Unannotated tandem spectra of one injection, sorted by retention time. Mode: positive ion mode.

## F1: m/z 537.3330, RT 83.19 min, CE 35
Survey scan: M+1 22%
         m/z    Rel. Int.
    527.8887            6
    520.4260           20
    519.4176           80
    505.2484            4
    502.4323           12
    501.4602           48
    493.4415           93
    491.1201            4
    489.4838            5
    475.4808            3
    410.4833           34
    408.3333          100
    403.2726           11
    399.3472            3
    398.6991            4
    373.2917            4
    350.4335            3
    325.3452            8
    299.3158            5
    267.1891            3
    257.1914            4
    199.1779            3

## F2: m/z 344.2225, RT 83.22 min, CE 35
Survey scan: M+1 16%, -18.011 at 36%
         m/z    Rel. Int.
    326.3256           13
    325.2451           15
    316.2991            3
    302.2336           28
    284.2264          100
    266.1900            8
    260.1775            9
    256.2733            3
    242.2067            2
    200.1843            4
    186.1394            2
    182.1588            2
    172.0575           10
    158.0773            8
    131.9903            2

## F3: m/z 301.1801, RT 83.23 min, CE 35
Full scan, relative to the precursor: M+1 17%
         m/z    Rel. Int.
    285.2077          100
    284.2436           44
    275.3190           31
    274.2114           56
    261.2062           83
    243.2151           89
    225.2568           21
    221.0964           30
    218.1449           20
    215.0827           18
    207.1411           15
    205.1025           21
    201.0646           16
    191.0566           46
    179.1123           16
    175.0364           27
    173.0000           17
    165.0031           24
    149.0648           58
    133.0440           14
    131.9817           19
    122.0550           20

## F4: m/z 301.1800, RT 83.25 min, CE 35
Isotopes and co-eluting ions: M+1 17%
         m/z    Rel. Int.
    286.1115           20
    283.2988            7
    269.2957            5
    268.2657            3
    259.1088           18
    245.1880           16
    241.1205          100
    189.0973            5
    188.0766            3
    171.1061            3
    143.1287            2
    113.0253            3

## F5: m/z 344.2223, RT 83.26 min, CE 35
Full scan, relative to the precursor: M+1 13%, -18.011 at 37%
         m/z    Rel. Int.
    326.3134           12
    325.2394           11
    316.3382            3
    302.2643           27
    284.2215          100
    266.2057            7
    260.1102           10
    256.2993            4
    242.2537            2
    200.1994            5
    186.1500            2
    182.1101            2
    172.1323            9
    158.0557            8
    132.0232            3

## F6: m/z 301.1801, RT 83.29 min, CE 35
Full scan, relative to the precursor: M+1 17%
         m/z    Rel. Int.
    287.1739            4
    286.1827           36
    283.2868            5
    273.2235            8
    272.2779            2
    269.1853           10
    268.2015            2
    259.1024           16
    245.1327           17
    241.1863          100
    213.0859            2
    189.1128            6
    188.0291            3
    157.1390            3
    112.9562            4

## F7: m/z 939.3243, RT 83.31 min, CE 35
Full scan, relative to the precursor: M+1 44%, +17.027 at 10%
         m/z    Rel. Int.
    924.5198           59
    921.3250          100
    916.7325           37
    904.5107           89
    893.5775           56
    880.0093           45
    835.3286           63
    801.1113           34
    798.0453           30
    781.3389           41
    682.3948           48
    681.7744           41
    647.4186           37
    643.5221           84
    529.4053           45
    522.0460           34
    457.3647           41

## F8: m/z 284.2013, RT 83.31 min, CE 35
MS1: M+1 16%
         m/z    Rel. Int.
    266.2686           38
    256.2921           37
    242.3021           11
    214.1725            7
    212.1843            9
    200.1340           14
    199.1464            9
    198.1385           10
    186.1142           12
    184.1318           14
    182.0595            8
    173.0854           40
    172.0392           67
    171.1048            8
    170.1203           13
    160.0707           15
    157.9297          100
    144.0566           14
    131.9995           36
    130.9557           13
    130.0603           34
    106.9649            7

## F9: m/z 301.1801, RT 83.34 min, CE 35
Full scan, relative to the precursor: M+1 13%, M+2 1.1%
         m/z    Rel. Int.
    287.1583            8
    286.0485           50
    283.3094           11
    273.3286            8
    272.2705            4
    269.1984           17
    259.1455           23
    245.0977           16
    241.1519          100
    231.1166            4
    217.1495            7
    216.2698            3
    213.1465            2
    200.9438            4
    189.0161            4
    188.0905            4
    132.8437            2

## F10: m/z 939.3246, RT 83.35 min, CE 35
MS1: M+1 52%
         m/z    Rel. Int.
    922.7139           93
    921.4204           53
    889.6595          100
    849.7822           92
    848.0001           45
    833.6941           65
    818.3279           58
    777.9526           57
    772.4404           57
    711.7630           29
    635.6501           72
    633.7370           53
    569.4120           69
    568.3504           33
    447.1472           69
    395.9395           45

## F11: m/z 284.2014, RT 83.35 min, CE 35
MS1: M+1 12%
         m/z    Rel. Int.
    266.1318           44
    256.2401           34
    242.2137           11
    228.2354            9
    212.1636            8
    200.0637           13
    199.2024            7
    198.1884           10
    186.0131           14
    184.0377           15
    173.0009           32
    172.0193           59
    171.1129            7
    170.0870            9
    160.1216           12
    159.0884            6
    157.9030          100
    144.0787           12
    132.0445           37
    130.9553           10
    129.9531           28
    107.0014            7

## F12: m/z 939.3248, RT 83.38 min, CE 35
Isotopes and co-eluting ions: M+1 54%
         m/z    Rel. Int.
    922.4131           26
    921.4922          100
    896.3975           14
    879.8510           15
    827.9607           20
    802.5232           27
    783.5583           14
    777.4128           15
    668.3517           14
    613.7731           13
    555.3507           14

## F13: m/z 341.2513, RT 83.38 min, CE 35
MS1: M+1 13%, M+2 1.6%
         m/z    Rel. Int.
    323.2661          100
    305.2343            3
    247.2802            6
    231.1679            3
    175.1395            2
    161.0158            3
    149.0677            2
    147.0356            3
    135.0668            4
    120.9110            3

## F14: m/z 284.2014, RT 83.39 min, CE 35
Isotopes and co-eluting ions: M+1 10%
         m/z    Rel. Int.
    267.2682            8
    266.2351           34
    256.1744           43
    242.1945           11
    228.2392            8
    214.1148            8
    212.1465           10
    200.1421           15
    198.1445           11
    186.1641           12
    184.0697           11
    182.1463            8
    173.0733           43
    172.0167           65
    170.1929           11
    160.0506           14
    157.9963          100
    156.0705            9
    144.0741           13
    132.0044           39
    130.9418           15
    130.0400           33

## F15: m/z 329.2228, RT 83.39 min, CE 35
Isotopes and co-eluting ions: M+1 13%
         m/z    Rel. Int.
    312.3232           38
    311.2247           23
    310.2483           35
    284.1813           44
    270.1986           40
    245.1486           17
    242.1326            7
    231.1303           44
    230.1765          100
    229.0862           97
    219.1794           14
    217.1147           17
    214.0898           14
    205.1442           16
    199.9970           23
    191.1208           40
    189.1021           13
    186.1306           40
    179.0983           15
    174.0555           27
    172.0615           31
    132.0444           16

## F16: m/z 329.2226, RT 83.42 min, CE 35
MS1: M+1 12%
         m/z    Rel. Int.
    312.2139           31
    311.2383           18
    310.2181           28
    284.1447           51
    270.2982           45
    245.1451           15
    231.1123           46
    230.1237          100
    229.0971          100
    228.2758           17
    219.2232           14
    217.0612           19
    214.1251           15
    205.0149           21
    200.1796           15
    191.0178           46
    189.1240            9
    186.1130           39
    179.1292           18
    174.0136           29
    172.0782           35
    132.0044           16

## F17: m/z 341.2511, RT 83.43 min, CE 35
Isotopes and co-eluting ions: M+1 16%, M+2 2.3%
         m/z    Rel. Int.
    323.3332          100
    305.3656            3
    247.2968            5
    217.1181            2
    161.0055            3
    146.9848            3
    135.1076            4
    121.0058            4
    109.0080            2

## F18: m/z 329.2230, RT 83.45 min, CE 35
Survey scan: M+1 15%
         m/z    Rel. Int.
    312.3380           33
    311.2902           16
    310.2717           21
    284.1896           49
    270.1891           47
    245.1346           16
    231.1457           49
    230.1559          100
    229.0721           98
    228.1024           14
    219.1124           12
    217.0922           18
    214.1942           12
    205.0743           17
    200.1193           20
    191.0354           46
    189.0633           11
    186.1009           36
    179.0694           14
    174.0092           28
    172.1095           30
    131.9743           15

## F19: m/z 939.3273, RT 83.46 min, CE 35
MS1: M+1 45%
         m/z    Rel. Int.
    921.5168           28
    920.6060          100
    894.5405           19
    810.3406           17
    795.4105           21
    789.6225           22
    762.0088           28
    759.0474           16
    744.7878           16
    719.3055           39
    629.4239           21
    620.1859           34
    596.3687           22
    480.1752           42
    473.4695           17
    351.1222           16

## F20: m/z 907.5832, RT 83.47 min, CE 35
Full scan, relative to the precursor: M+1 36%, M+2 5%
         m/z    Rel. Int.
    893.7312            5
    890.4749            4
    889.0944            7
    876.3919            8
    873.3900            5
    845.4871            9
    842.5750            3
    831.4235            4
    773.5340            5
    760.5800            4
    676.8870            4
    651.5747            4
    635.5793            6
    596.4532            4
    454.2581          100

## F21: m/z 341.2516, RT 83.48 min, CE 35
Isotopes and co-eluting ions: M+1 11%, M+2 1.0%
         m/z    Rel. Int.
    323.3416          100
    305.3486            2
    247.2795            5
    231.2139            2
    161.0677            2
    149.0536            3
    146.9652            3
    135.0501            4
    121.0411            4
    109.0282            2

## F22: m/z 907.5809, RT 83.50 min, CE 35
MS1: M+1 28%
         m/z    Rel. Int.
    889.7756           10
    871.1108            7
    860.9412           16
    848.6110           10
    847.4026           10
    830.2816            6
    817.8424            8
    773.2383            8
    772.0367           10
    760.7023            5
    734.6804            5
    706.4656            8
    597.2236            8
    595.1519            6
    561.3506            6
    471.7053            5
    454.3825          100
    436.2484           27

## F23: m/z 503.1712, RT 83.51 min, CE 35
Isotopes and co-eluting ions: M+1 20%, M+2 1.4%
         m/z    Rel. Int.
    485.3518          100
    484.4558           57
    475.1070            9
    471.4300           11
    470.7077            9
    468.5384            7
    447.4336            7
    444.3829            8
    443.1563            9
    430.2677           11
    412.5062            6
    404.0742           10
    388.2659           11
    365.1931           36
    348.0632            9
    344.2314           11
    267.1503           13
    265.0618            9
    245.1479           14
    241.2152           14
    227.0329            8
    209.0127           12

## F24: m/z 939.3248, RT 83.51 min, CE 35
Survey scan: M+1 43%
         m/z    Rel. Int.
    920.7326          100
    903.9112           75
    902.2787           23
    876.4995           29
    863.3275           45
    847.3209           35
    791.4274           75
    774.3843           95
    759.8694           48
    743.6973           53
    681.2956           41
    625.1465           39
    477.3257           29

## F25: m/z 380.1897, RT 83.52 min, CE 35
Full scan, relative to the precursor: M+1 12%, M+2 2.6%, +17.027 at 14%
         m/z    Rel. Int.
    362.3389          100
    344.1624            4
    334.2111           28
    316.2849           62
    290.2628            3
    288.1718            4
    273.1611            2
    264.1365            8
    250.0675            3
    246.1554            3
    229.1949            4
    214.0395            5
    211.9641            4
    203.1008            3
    200.0757           14
    189.0829           20
    183.9901            3
    166.0672            9
    157.9987            8
    149.1296            5
    128.9050            5

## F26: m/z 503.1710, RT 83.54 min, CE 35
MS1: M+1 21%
         m/z    Rel. Int.
    487.9608            7
    485.3144          100
    484.5235           31
    475.4865           11
    461.7611            8
    443.5010           20
    430.2327           11
    421.3676            8
    414.1400            9
    374.2215            7
    371.2838            9
    365.2335           28
    356.3061            8
    313.2814           10
    298.2681           14
    283.2560           10
    281.1353            7
    271.1664           25
    252.3062           14
    242.8672           13

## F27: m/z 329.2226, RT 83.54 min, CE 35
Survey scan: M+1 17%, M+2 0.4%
         m/z    Rel. Int.
    312.2684           33
    285.2249           16
    284.2045           40
    271.3307           11
    270.2018           34
    245.2201           15
    231.1332           61
    230.1328          100
    229.1058           89
    219.1154           10
    217.1144           19
    214.1113           14
    204.9825           18
    200.0657           22
    190.9724           35
    189.1449           13
    186.0535           36
    179.1116           14
    175.0302           12
    174.0363           28
    172.1302           33
    132.0885           16

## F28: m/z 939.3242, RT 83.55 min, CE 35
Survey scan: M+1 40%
         m/z    Rel. Int.
    921.8068           41
    920.6793           72
    894.4442           47
    882.7779           38
    878.8089           35
    877.9792           32
    876.9547           44
    824.2545           32
    820.4429           38
    809.8234           88
    806.7063           43
    793.4843           54
    783.3515           51
    753.1321           41
    745.5888           29
    696.2867          100
    690.4788           41
    650.4300           35
    632.8111           41
    587.4191           23
    454.5140           53
    445.5211           44

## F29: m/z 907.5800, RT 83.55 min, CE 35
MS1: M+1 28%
         m/z    Rel. Int.
    890.6099           39
    878.3473           12
    867.5378           10
    846.8441           15
    787.5027            8
    603.8052           24
    601.1959           10
    558.1111           11
    455.3813           48
    454.1940          100
    436.0815            7
    333.1997            8
    314.2782           28
    313.2271           41

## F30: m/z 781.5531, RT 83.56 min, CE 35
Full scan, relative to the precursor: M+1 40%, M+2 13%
         m/z    Rel. Int.
    763.3967          100
    762.7371           97
    749.6714           19
    743.2213           18
    735.0593           37
    719.2220           21
    708.1452           26
    706.4051           27
    693.1719           15
    683.4114           45
    605.8577           21
    589.7240           45
    560.2696           22
    551.3174           22
    509.5099           14
    504.9359           18
    501.5567           15
    491.5030           16
    482.0547           27
    401.0989           15
    317.0586           19
    313.2840           19

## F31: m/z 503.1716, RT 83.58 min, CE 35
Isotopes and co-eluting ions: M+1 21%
         m/z    Rel. Int.
    494.7042           12
    493.9044           16
    485.1838          100
    484.3537           57
    482.4162           13
    472.8952           43
    467.1461           24
    465.9143           21
    456.4627           13
    453.2175           22
    452.5209           22
    443.1974           23
    437.7267           20
    421.4407           33
    418.1180           17
    400.3109           12
    365.2705           12
    344.1909           22
    303.1632           14
    248.9424           12
    199.1819           13
    194.0672           13

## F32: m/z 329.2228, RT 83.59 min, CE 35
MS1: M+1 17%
         m/z    Rel. Int.
    313.3149           10
    312.2351           38
    285.2167           16
    284.1575           40
    270.1781           35
    245.0551           19
    231.0502           64
    230.1704          100
    229.1408           95
    219.1382           11
    217.0981           17
    214.1843           12
    205.0662           16
    200.1274           21
    191.0688           37
    189.0646           12
    186.0244           41
    179.1190           14
    175.0313           11
    174.0665           31
    172.0426           33
    131.9827           15

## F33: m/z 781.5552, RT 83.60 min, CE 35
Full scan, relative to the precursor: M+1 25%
         m/z    Rel. Int.
    763.2691          100
    759.6437           30
    735.5311           30
    720.1867           22
    719.3046           57
    687.3446           23
    682.4061           29
    660.6741           29
    649.0744           47
    637.2737           48
    598.1463           25
    577.4178           30
    568.8536           23
    566.9909           42
    551.4705           36
    530.6822           27
    518.2388           34
    474.6757           25
    468.5065           22
    434.1602           45
    433.2878           23
    416.9207           27

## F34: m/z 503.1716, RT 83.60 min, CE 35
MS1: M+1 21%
         m/z    Rel. Int.
    490.1581           15
    487.4932           44
    486.2486           51
    485.3376          100
    476.3570           12
    473.2298           15
    472.4567           21
    457.3159           12
    446.1037           12
    444.3383           24
    441.0014           16
    430.8723           17
    405.4230           12
    384.3902           11
    335.3781           24
    319.1770           13
    313.2950           30
    309.0409           11
    296.3275           18
    274.9299           14
    269.2384           15
    241.1548           11

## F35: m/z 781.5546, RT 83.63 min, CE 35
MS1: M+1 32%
         m/z    Rel. Int.
    769.1861           20
    763.4535          100
    752.4229           19
    749.6129           30
    725.7499           20
    724.4904           27
    719.4480           51
    709.4929           30
    681.1240           16
    662.2095           16
    633.8089           24
    610.7394           16
    604.4291           16
    571.4818           27
    570.5325           19
    569.5446           30
    565.5925           24
    509.6685           17
    493.5367           16
    436.4912           16
    433.0823           17
    337.3599           15

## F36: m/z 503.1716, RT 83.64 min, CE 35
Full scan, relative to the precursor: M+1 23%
         m/z    Rel. Int.
    496.2093           18
    486.3801          100
    485.5111           90
    477.0663           22
    476.4573           13
    473.5600           13
    444.2625           32
    443.4916           23
    440.4215           14
    436.1235           14
    431.3206           11
    415.2924           31
    395.7494           11
    376.2645           11
    365.0779           27
    362.1307           38
    360.3881           11
    329.2838           16
    307.2170           11
    303.0899           11
    285.1763           12
    262.2502           15

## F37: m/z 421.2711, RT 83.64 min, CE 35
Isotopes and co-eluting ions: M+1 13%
         m/z    Rel. Int.
    404.3350           11
    403.2864           33
    389.3402           38
    375.2933           11
    371.7323            3
    356.4345            4
    347.3727            6
    326.1975            4
    320.3116          100
    310.1598            3
    305.2000            3

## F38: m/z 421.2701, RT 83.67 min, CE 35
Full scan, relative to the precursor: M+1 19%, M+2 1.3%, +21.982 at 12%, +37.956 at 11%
         m/z    Rel. Int.
    404.3244           11
    403.2445           35
    389.3208           36
    385.4556            3
    375.3134           11
    371.1986            3
    354.2550            3
    351.2358            2
    345.3808            3
    344.1789            2
    320.2289          100
    310.3216            5
    309.2534            2
    288.2817            2

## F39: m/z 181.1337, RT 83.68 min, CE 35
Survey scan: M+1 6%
         m/z    Rel. Int.
    165.0464            3
    138.9866          100
    137.9954           32
    125.0677            7
    110.9479            7

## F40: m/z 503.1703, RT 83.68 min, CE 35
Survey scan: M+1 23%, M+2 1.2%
         m/z    Rel. Int.
    486.8492            7
    486.1854           95
    485.2230          100
    473.3776           16
    468.5413           15
    466.4596           17
    444.1956           13
    443.5292           27
    430.3785           28
    399.3616           22
    398.2875           37
    376.0508           32
    365.3081           11
    362.2598           12
    348.3402           28
    342.3241           12
    319.3479           30
    313.2920           18
    310.8262           11
    295.0488            8
    251.2394           24
    183.1311           11

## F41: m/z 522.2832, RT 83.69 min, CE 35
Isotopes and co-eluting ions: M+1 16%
         m/z    Rel. Int.
    504.4597           18
    503.5047           30
    337.3129          100
    185.1599            3
    184.0602           10

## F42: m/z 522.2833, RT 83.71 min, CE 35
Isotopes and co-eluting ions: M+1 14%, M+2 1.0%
         m/z    Rel. Int.
    504.4033           18
    503.4048           15
    337.3806          100
    184.1776            6

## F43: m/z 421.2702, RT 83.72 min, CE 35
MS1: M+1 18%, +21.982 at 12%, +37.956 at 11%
         m/z    Rel. Int.
    404.4404           10
    403.3775           30
    389.3446           46
    386.4044            3
    375.3124            7
    372.3034            2
    371.3648            3
    347.2989            6
    320.2193          100
    283.3249            3

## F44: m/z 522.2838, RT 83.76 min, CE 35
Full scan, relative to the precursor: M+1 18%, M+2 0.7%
         m/z    Rel. Int.
    504.2853           14
    503.5175           13
    337.3730          100
    184.1425            4

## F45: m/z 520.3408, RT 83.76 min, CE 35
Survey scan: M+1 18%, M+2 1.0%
         m/z    Rel. Int.
    502.3881          100
    184.1001           43

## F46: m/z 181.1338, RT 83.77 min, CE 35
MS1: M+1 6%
         m/z    Rel. Int.
    165.0802            2
    138.9581          100
    138.0001           29
    124.9710            7
    111.0131            5

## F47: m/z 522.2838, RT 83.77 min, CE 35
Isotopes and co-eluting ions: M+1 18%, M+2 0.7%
         m/z    Rel. Int.
    505.1063           23
    451.4178            3
    338.3082          100
    337.3040           18

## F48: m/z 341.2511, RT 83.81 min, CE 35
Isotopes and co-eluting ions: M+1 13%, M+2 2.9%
         m/z    Rel. Int.
    323.2838          100
    305.1757            3
    299.2682            2
    247.2769            5
    245.1776            4
    231.1602            4
    217.1454            4
    205.1597            3
    203.1141            3
    191.1740            6
    189.0709            4
    177.1356            3
    151.0678            4
    149.0958            2
    135.0432            5
    120.9829            5

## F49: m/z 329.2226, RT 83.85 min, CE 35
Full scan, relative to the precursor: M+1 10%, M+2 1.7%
         m/z    Rel. Int.
    312.2867           34
    311.2455           54
    310.2692           67
    284.2358           46
    270.1641           51
    245.1883           18
    231.1622           63
    230.1775           96
    229.1240          100
    228.2422           20
    219.1230           14
    217.1181           15
    214.1440           21
    205.1411           21
    200.0496           27
    191.0656           42
    188.9848           15
    186.0803           33
    179.1413           15
    174.1223           27
    172.0419           33
    132.0219           16

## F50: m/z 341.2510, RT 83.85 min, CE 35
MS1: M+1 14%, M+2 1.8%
         m/z    Rel. Int.
    323.2604          100
    305.3004            3
    299.3276            2
    245.2509            2
    231.1461            2
    217.1812            4
    203.1245            4
    191.1662            4
    189.0191            3
    151.0307            3
    148.9984            3
    135.0482            3
    121.0334            4
    106.9288            2

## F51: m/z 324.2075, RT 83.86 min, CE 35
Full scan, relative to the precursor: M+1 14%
         m/z    Rel. Int.
    268.2264          100
    212.1447            3

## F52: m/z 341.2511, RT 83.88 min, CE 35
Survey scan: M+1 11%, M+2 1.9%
         m/z    Rel. Int.
    323.2741          100
    305.2809            3
    299.2767            2
    247.2796            6
    231.1047            3
    217.1755            4
    203.1266            4
    191.1306            6
    188.9924            2
    177.1047            3
    160.9744            2
    151.0605            3
    148.9699            3
    135.1288            7
    121.0063            3

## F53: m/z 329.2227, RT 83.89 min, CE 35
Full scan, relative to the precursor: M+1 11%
         m/z    Rel. Int.
    312.3242           38
    311.2348           52
    310.2364           93
    284.1800           47
    270.2786           45
    245.1824           22
    231.1501           58
    230.1504           89
    229.1328          100
    228.1791           15
    219.1353           18
    217.1154           21
    214.1975           14
    204.9573           24
    200.1237           26
    191.0597           35
    189.0746           14
    186.0754           41
    179.0935           17
    174.0399           31
    172.0912           36
    132.0255           10

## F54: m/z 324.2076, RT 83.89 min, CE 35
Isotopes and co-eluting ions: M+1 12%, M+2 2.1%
         m/z    Rel. Int.
    268.1895          100
    212.1783            3

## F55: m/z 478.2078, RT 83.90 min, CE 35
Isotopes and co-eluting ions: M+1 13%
         m/z    Rel. Int.
    470.0002            2
    469.3249            4
    460.3896           48
    459.6643           16
    450.3308           62
    446.4381            4
    440.3986            8
    434.4288            2
    432.4426            4
    413.4850           22
    404.7309            8
    362.1663            4
    356.7900            4
    346.3148           36
    328.2185           14
    318.3898            5
    302.2620            9
    300.2665          100
    285.3004            2
    284.2777           80
    274.1493            3
    256.2990            5

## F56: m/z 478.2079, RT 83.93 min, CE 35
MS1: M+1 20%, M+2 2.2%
         m/z    Rel. Int.
    460.3457           53
    459.2906            4
    450.2526           62
    446.9134            2
    446.2651            2
    440.4205            8
    413.4278           17
    405.4152            5
    404.7999            3
    362.4421            2
    356.9057            3
    346.3004           35
    337.2915            6
    328.2487           10
    319.3020            2
    318.2919            6
    302.3362            9
    301.3000            3
    300.2908          100
    284.1730           65
    256.2358            3

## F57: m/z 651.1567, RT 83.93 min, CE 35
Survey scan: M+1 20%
         m/z    Rel. Int.
    633.8179            6
    632.5576            6
    619.4907            4
    604.2006            2
    570.3203            2
    565.2919            6
    519.2225           68
    509.4434            2
    432.8796            7
    354.9546            3
    271.1444          100

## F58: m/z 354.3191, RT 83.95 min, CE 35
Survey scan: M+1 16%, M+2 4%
         m/z    Rel. Int.
    336.3462           16
    331.1510           54
    326.3495            7
    313.2986          100
    295.1992            8

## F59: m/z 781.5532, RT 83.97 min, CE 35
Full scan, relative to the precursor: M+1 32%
         m/z    Rel. Int.
    764.7452           12
    763.2662          100
    759.3351           15
    749.5103           15
    745.4211           16
    727.4869           15
    718.1140           15
    710.5020           18
    694.6151           16
    667.7745            8
    652.6967           14
    649.6534           10
    635.7748            9
    615.5293           21
    610.4188           12
    607.4229           22
    579.4339           15
    577.3705           50
    272.2870           22

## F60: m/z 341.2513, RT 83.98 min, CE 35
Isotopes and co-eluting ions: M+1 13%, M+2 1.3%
         m/z    Rel. Int.
    326.3497            3
    325.2933          100
    324.2575           43
    314.3560            5
    307.2573            6
    287.1697            5
    284.3491            3
    261.1694            4
    259.2075            5
    248.3073            3
    247.1920            4
    245.0175           41
    243.1361            9
    227.2386            4
    215.0915            3
    204.8878            3
    189.1059            3
    177.1308           17
    163.1317            4
    149.1024            8
    137.0726            3
    121.0443            3

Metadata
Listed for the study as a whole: Petroselinum crispum, blank sample
Acquired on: LTQ-FT (Thermo Fisher Scientific)
Sample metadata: cultivar: Paramount; organism: Petroselinum crispum; treatment: cultivation shelf grown
Study: LC-MS analysis of parsley
